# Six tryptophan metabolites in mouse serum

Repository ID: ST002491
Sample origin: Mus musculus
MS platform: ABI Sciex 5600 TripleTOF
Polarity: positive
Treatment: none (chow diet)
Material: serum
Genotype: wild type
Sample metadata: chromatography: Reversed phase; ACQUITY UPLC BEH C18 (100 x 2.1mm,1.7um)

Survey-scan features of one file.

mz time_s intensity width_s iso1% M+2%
719.5585 1031 9.1e2 31 - -
793.6035 1031 8.6e2 18 - -
757.5858 1031 8.5e2 21 - -
812.5972 1031 8.2e2 13 - -
645.4692 1031 8.0e2 13 - -
445.3336 1031 8.0e2 41 - -
659.5122 1031 7.9e2 10 - -
708.1640 1031 7.7e2 34 - -
789.6168 1031 6.7e2 21 - -
561.4102 1031 6.7e2 31 - -
495.3657 1031 6.6e2 52 - -
604.5388 1031 5.8e2 28 - -
957.6967 1031 5.6e2 26 - -
821.5455 1031 5.5e2 26 - -
236.1641 1031 5.1e2 54 - -
383.7889 1033 2.4e3 8 - -
943.7153 1033 2.3e3 10 - -
649.4611 1033 1.8e3 18 - -
802.6056 1033 1.5e3 16 - -
797.5865 1033 1.5e3 21 - -
795.6067 1033 1.5e3 28 52 -
801.6119 1033 1.3e3 26 - -
650.4994 1033 1.2e3 16 - -
623.4836 1033 1.2e3 28 - -
536.3975 1033 1.1e3 18 - -
591.4947 1033 9.9e2 28 - -
801.5827 1033 9.8e2 18 - -
791.5934 1033 9.7e2 21 - -
771.5729 1033 9.6e2 16 - -
750.6172 1033 9.5e2 31 - -
671.4727 1033 9.0e2 18 - -
803.6221 1033 8.7e2 26 - -
399.2444 1033 8.3e2 16 - -
559.3938 1033 8.2e2 21 - -
709.1626 1033 7.9e2 16 - -
732.4818 1033 7.5e2 10 - -
841.6075 1033 7.3e2 23 - -
437.2859 1033 7.2e2 23 - -
677.5273 1033 7.2e2 16 - -
785.5871 1036 2.5e3 23 44 -
839.6347 1036 2.5e3 26 43 -
765.4742 1036 2.3e3 10 - -
843.6194 1036 1.7e3 21 - -
945.7275 1036 1.7e3 18 - -
631.4889 1036 1.7e3 16 - -
715.4700 1036 1.7e3 16 - -
685.4322 1036 1.5e3 18 66 -
941.6980 1036 1.5e3 21 89 -
603.2884 1036 1.2e3 13 - -
811.6041 1036 1.2e3 10 - -
715.5440 1036 1.1e3 23 - -
687.4736 1036 1.1e3 28 - -
609.5017 1036 1.1e3 18 - -
419.3129 1036 1.0e3 18 - -
376.3161 1036 9.9e2 16 - -
126.9604 1036 9.7e2 179 - -
969.7350 1036 9.3e2 26 - -
621.3012 1036 8.8e2 10 - -
727.5468 1036 8.4e2 39 - -
805.5843 1036 8.0e2 18 - -
421.2320 1036 7.6e2 26 - -
266.1722 1036 7.6e2 18 - -
689.4563 1036 7.4e2 28 - -
703.4715 1036 7.4e2 83 - -
182.9605 1036 7.2e2 21 - -
815.6306 1036 7.1e2 18 - -
747.6029 1036 7.0e2 36 - -
751.6076 1036 6.8e2 16 - -
831.6233 1036 6.6e2 13 - -
925.7092 1036 6.4e2 31 - -
309.2037 1036 6.2e2 21 - -
855.6195 1036 6.2e2 23 - -
339.3440 1036 5.9e2 23 - -
563.4215 1036 5.0e2 18 - -
245.8789 1036 4.9e2 75 - -
757.6347 1036 4.9e2 26 - -
310.1346 1036 4.7e2 34 - -
887.5580 1036 3.7e2 34 - -
706.4955 1039 1.7e3 13 - -
873.6716 1039 1.4e3 13 - -
452.1020 1039 1.3e3 10 - -
663.4533 1039 1.3e3 28 - -
293.1780 1039 1.1e3 13 - -
409.1604 1039 9.9e2 18 - -
220.2128 1039 9.4e2 8 - -
467.3702 1039 9.2e2 36 - -
393.2952 1039 9.1e2 36 - -
349.1801 1039 8.8e2 26 - -
730.5650 1039 8.6e2 21 - -
185.1520 1039 6.5e2 10 - -
171.1366 1039 6.0e2 13 - -
153.1261 1039 5.2e2 10 - -
507.3603 1039 4.6e2 21 - -
648.4858 1039 4.4e2 23 - -
741.6422 1039 4.2e2 36 - -
923.6893 1041 9.2e2 21 - -
712.6007 1041 9.2e2 21 - -
708.5078 1041 8.3e2 31 - -
774.5852 1041 6.6e2 13 - -
565.4005 1041 6.1e2 34 - -
339.2876 1044 4.4e2 18 - -
694.4626 1046 1.6e3 13 57 -
562.4184 1046 1.1e3 10 - -
765.6168 1046 4.7e2 21 - -
742.4522 1046 3.9e2 16 - -
526.3728 1046 3.1e2 13 - -
381.2979 1049 2.1e3 13 - -
83.9964 1049 1.5e3 85 - -
403.2790 1049 9.0e2 10 - -
392.2861 1052 3.0e2 10 - -
70.9903 1052 2.0e2 10 - -
548.2969 1054 1.7e3 10 29 -
69.9929 1054 5.2e2 127 - -
136.1106 1054 2.1e2 10 - -
60.0439 1057 5.1e2 127 - -
145.9530 1057 2.2e2 10 - -
313.2723 1059 1.7e3 13 - -
469.1845 1059 3.8e2 18 - -
90.5063 1059 2.8e2 39 - -
464.3817 1062 2.1e3 13 - -
946.6021 1062 1.6e3 8 - -
929.5771 1062 1.5e3 31 68 -
413.2645 1062 1.3e3 41 - -
365.1596 1062 1.1e3 13 - -
521.3399 1062 3.9e2 39 - -
249.1833 1062 3.8e2 23 - -
282.2775 1065 2.4e3 13 - -
343.1923 1065 2.0e3 8 - -
221.1516 1065 1.8e3 13 - -
729.4837 1065 1.7e3 13 - -
941.6985 1065 1.7e3 13 - -
925.7061 1065 1.5e3 13 - -
685.4338 1065 1.5e3 21 - -
773.5862 1065 1.5e3 16 - -
535.3947 1065 1.4e3 18 - -
371.1013 1065 1.3e3 16 - -
843.6272 1065 1.3e3 16 - -
730.5576 1065 1.1e3 10 - -
482.2226 1065 1.1e3 10 - -
633.5009 1065 9.6e2 16 - -
687.4714 1065 9.2e2 13 - -
485.2327 1065 7.8e2 18 - -
546.3522 1065 7.2e2 18 - -
793.6186 1065 5.2e2 21 - -
413.3188 1065 5.0e2 28 - -
593.5099 1065 4.5e2 21 - -
974.6309 1065 4.3e2 21 - -
398.1851 1065 4.0e2 21 - -
967.7140 1065 3.8e2 21 - -
173.0771 1065 3.6e2 34 - -
499.3257 1067 1.5e3 18 - -
451.3009 1067 1.5e3 10 - -
756.6270 1067 1.5e3 10 - -
901.7053 1067 1.4e3 16 - -
525.3713 1067 1.4e3 13 - -
782.6382 1067 1.3e3 16 - -
771.5696 1067 1.3e3 18 - -
650.4956 1067 1.2e3 16 - -
817.6114 1067 1.2e3 13 - -
651.5092 1067 1.1e3 21 - -
465.3545 1067 8.6e2 13 - -
376.1671 1067 7.7e2 10 - -
744.5738 1067 7.2e2 16 - -
195.1001 1067 6.7e2 26 - -
619.5152 1067 6.6e2 13 - -
467.3110 1067 6.2e2 23 - -
658.4989 1067 5.4e2 31 - -
887.5525 1067 4.7e2 16 - -
789.6158 1067 4.5e2 21 - -
118.0852 1067 3.2e2 39 - -
705.4763 1070 1.4e3 16 - -
509.3824 1070 6.2e2 26 - -
217.1042 1070 5.0e2 122 - -
226.1792 1070 3.8e2 39 - -
162.0753 1070 3.4e2 75 - -
724.6058 1070 3.3e2 21 - -
414.2682 1070 3.3e2 34 - -
432.2346 1070 3.2e2 31 - -
601.2724 1070 2.3e2 26 - -
576.5007 1070 2.2e2 26 - -
376.3161 1072 1.7e3 10 - -
354.3350 1072 1.1e3 8 - -
241.8834 1072 3.3e2 34 - -
122.0954 1077 1.4e3 199 - -
708.5059 1077 4.3e2 13 - -
125.9625 1077 3.2e2 34 - -
136.1115 1077 2.6e2 10 - -
79.9961 1077 2.4e2 31 - -
429.3188 1080 1.5e3 13 - -
138.9771 1080 2.6e2 10 - -
469.3121 1083 1.6e3 13 34 -
443.3104 1085 1.7e3 16 - -
458.2214 1085 1.6e3 16 - -
631.4870 1085 1.4e3 26 46 -
654.3250 1085 1.2e3 13 - -
759.5703 1085 1.1e3 23 - -
639.3845 1085 9.9e2 13 - -
727.5434 1085 9.2e2 18 - -
803.6259 1085 9.0e2 13 - -
755.5743 1088 2.6e3 18 46 66
199.1682 1088 2.6e3 10 - -
650.4991 1088 2.6e3 16 60 -
197.1527 1088 2.6e3 13 - -
941.6979 1088 2.3e3 16 - -
334.1667 1088 2.3e3 13 - -
520.3369 1088 2.2e3 13 - -
657.5028 1088 2.2e3 13 67 -
845.6407 1088 2.1e3 23 - -
437.0912 1088 2.1e3 18 - -
707.1688 1088 2.1e3 13 - -
899.6892 1088 2.0e3 16 - -
183.1370 1088 1.9e3 10 - -
165.1261 1088 1.9e3 13 - -
169.1206 1088 1.9e3 10 - -
775.5972 1088 1.8e3 18 - -
729.5601 1088 1.7e3 18 66 -
643.5235 1088 1.7e3 18 61 -
577.5146 1088 1.7e3 52 - -
915.6853 1088 1.7e3 16 - -
157.1220 1088 1.7e3 10 - -
692.4611 1088 1.6e3 26 - -
322.2727 1088 1.6e3 10 - -
139.1468 1088 1.5e3 13 - -
439.0875 1088 1.5e3 13 - -
796.6085 1088 1.4e3 18 - -
421.3285 1088 1.4e3 16 - -
171.1367 1088 1.4e3 10 - -
561.4107 1088 1.4e3 16 - -
591.4925 1088 1.4e3 21 - -
671.4761 1088 1.4e3 26 - -
817.6099 1088 1.3e3 18 47 -
286.1185 1088 1.3e3 13 - -
189.1627 1088 1.2e3 13 - -
352.1682 1088 1.2e3 18 - -
419.0811 1088 1.2e3 10 - -
604.5357 1088 1.1e3 18 - -
740.6344 1088 1.1e3 18 - -
733.4895 1088 1.1e3 23 - -
175.1473 1088 1.0e3 13 - -
645.4631 1088 1.0e3 18 - -
546.3523 1088 1.0e3 8 - -
756.6303 1088 9.4e2 21 - -
498.2799 1088 9.3e2 18 - -
777.6094 1088 9.3e2 36 - -
823.5231 1088 9.2e2 8 - -
849.5886 1088 8.8e2 21 - -
491.3668 1088 8.8e2 18 - -
771.5944 1088 8.4e2 18 - -
441.2977 1088 8.0e2 23 - -
753.5585 1088 7.3e2 18 - -
647.5470 1088 7.2e2 16 - -
897.6768 1088 6.8e2 23 - -
813.5409 1088 6.5e2 31 - -
341.3023 1088 5.9e2 26 - -
279.2308 1088 5.0e2 13 - -
801.6144 1090 2.7e3 13 - -
687.4746 1090 2.7e3 18 - -
331.8137 1090 2.6e3 13 - -
483.3660 1090 2.6e3 34 37 -
647.4833 1090 2.3e3 13 - -
821.6093 1090 2.3e3 21 - -
675.5151 1090 2.2e3 16 - -
617.5094 1090 2.2e3 13 42 -
729.4889 1090 2.2e3 13 - -
661.4597 1090 2.2e3 13 31 105
125.1315 1090 2.1e3 13 - -
743.5714 1090 1.9e3 21 37 -
901.7043 1090 1.8e3 21 - -
643.4506 1090 1.7e3 23 - -
873.6766 1090 1.6e3 18 - -
831.5554 1090 1.5e3 16 - -
363.1621 1090 1.5e3 18 - -
517.3832 1090 1.5e3 13 - -
649.4611 1090 1.4e3 16 - -
702.2103 1090 1.4e3 21 - -
691.5068 1090 1.3e3 16 - -
243.8838 1090 1.3e3 47 - -
167.1416 1090 1.3e3 13 - -
831.6265 1090 1.3e3 18 - -
111.1161 1090 1.2e3 10 - -
536.4027 1090 1.2e3 13 - -
619.5209 1090 1.2e3 21 - -
717.4865 1090 1.2e3 21 43 -
703.5413 1090 1.2e3 21 - -
783.5726 1090 1.0e3 21 - -
149.1317 1090 1.0e3 10 - -
967.7150 1090 9.1e2 13 - -
421.2299 1090 9.0e2 21 - -
108.0801 1090 8.3e2 26 - -
798.5931 1090 8.2e2 10 - -
785.5837 1093 2.1e3 44 - -
715.5455 1093 1.8e3 21 - -
266.1722 1093 1.6e3 16 - -
945.7320 1093 1.5e3 18 - -
627.5292 1093 1.4e3 23 - -
589.4241 1093 1.4e3 13 - -
801.5809 1093 1.3e3 18 - -
701.4585 1093 1.2e3 21 - -
709.1651 1093 1.2e3 23 - -
844.6270 1093 1.1e3 16 - -
633.5014 1093 1.1e3 18 - -
703.4695 1093 1.1e3 21 - -
769.5878 1093 1.0e3 16 - -
493.3867 1093 9.8e2 23 - -
226.1844 1093 9.4e2 13 - -
603.4642 1093 9.3e2 18 - -
409.1603 1093 9.3e2 18 - -
689.4716 1093 8.2e2 21 - -
825.6095 1093 7.4e2 23 - -
704.2098 1093 6.4e2 47 - -
430.3206 1093 6.1e2 52 - -
236.1646 1093 4.5e2 28 - -
599.4989 1093 4.5e2 44 - -
949.7614 1096 1.4e3 18 47 -
469.3222 1096 1.2e3 16 - -
841.6343 1096 1.0e3 26 - -
686.4394 1096 8.4e2 21 - -
575.4980 1096 7.7e2 23 - -
584.4688 1096 7.3e2 10 - -
651.4542 1096 5.8e2 18 - -
383.3299 1098 1.6e3 23 40 -
545.3997 1098 1.4e3 13 - -
379.2808 1098 8.4e2 10 - -
712.6013 1098 6.9e2 13 - -
495.3615 1098 5.4e2 34 - -
429.3197 1101 1.4e3 8 - -
323.2567 1101 1.3e3 10 - -
496.4171 1101 1.2e3 23 - -
369.2956 1101 8.9e2 18 - -
353.1555 1101 6.4e2 57 - -
287.2566 1101 6.0e2 10 - -
782.6494 1101 5.8e2 34 - -
184.9851 1101 5.5e2 26 - -
100.9559 1101 3.4e2 31 - -
413.3216 1103 1.8e3 31 27 -
452.3914 1103 7.1e2 26 - -
436.3965 1103 4.3e2 26 - -
524.4498 1103 3.2e2 23 - -
145.9535 1103 2.5e2 28 - -
816.5335 1106 1.9e3 13 46 -
678.4641 1106 1.3e3 31 53 -
78.9984 1106 3.9e2 60 - -
965.5771 1109 1.2e3 13 66 36
510.3524 1109 1.2e3 13 36 -
943.5945 1109 8.9e2 21 57 -
304.6633 1111 2.0e3 10 - -
325.1768 1111 1.1e3 10 - -
295.6772 1111 1.0e3 10 - -
674.3093 1111 8.4e2 10 - -
305.6626 1111 7.3e2 10 - -
654.3236 1111 5.6e2 10 - -
245.8789 1111 4.9e2 34 - -
768.6669 1111 3.8e2 34 - -
879.5450 1111 3.7e2 16 - -
391.3397 1111 3.1e2 23 - -
70.9905 1111 2.4e2 26 - -
125.9626 1111 2.3e2 26 - -
244.1902 1111 2.2e2 23 - -
669.4612 1111 2.2e2 28 - -
811.5984 1114 1.1e3 10 30 -
801.6168 1114 7.6e2 8 - -
766.6300 1114 6.8e2 13 - -
709.5065 1114 6.5e2 21 - -
628.5343 1114 5.9e2 10 - -
195.1004 1114 5.8e2 31 - -
633.5045 1114 5.6e2 23 - -
741.9520 1114 5.2e2 16 67 -
128.9596 1114 4.9e2 18 - -
623.4856 1114 4.7e2 16 - -
605.5439 1114 4.7e2 18 - -
284.9108 1114 4.7e2 10 - -
730.4831 1114 4.3e2 18 - -
831.6232 1114 4.1e2 26 - -
855.6265 1114 3.7e2 13 - -
648.4832 1114 3.6e2 23 - -
99.9680 1114 3.5e2 28 - -
392.2846 1114 3.4e2 31 - -
465.3552 1114 3.4e2 23 - -
970.7397 1114 3.4e2 26 - -
771.5681 1114 3.4e2 23 - -
241.8839 1114 3.2e2 26 - -
138.9773 1114 3.2e2 26 - -
605.4716 1114 3.0e2 26 - -
909.5395 1114 2.9e2 26 - -
757.6307 1114 2.7e2 21 - -
708.5101 1116 5.0e2 18 - -
69.9929 1116 4.9e2 57 - -
435.3648 1116 4.3e2 28 - -
887.5579 1116 4.0e2 16 - -
731.2419 1116 3.5e2 18 - -
747.5691 1116 3.4e2 13 - -
313.1433 1116 2.9e2 34 - -
398.1873 1116 2.8e2 21 - -
776.2323 1116 2.5e2 21 - -
723.6082 1116 2.5e2 31 - -
622.4332 1116 2.3e2 13 - -
261.1292 1116 2.1e2 18 - -
373.1804 1116 1.8e2 26 - -
53.0131 1116 1.5e2 23 - -
90.5062 1122 3.2e2 28 - -
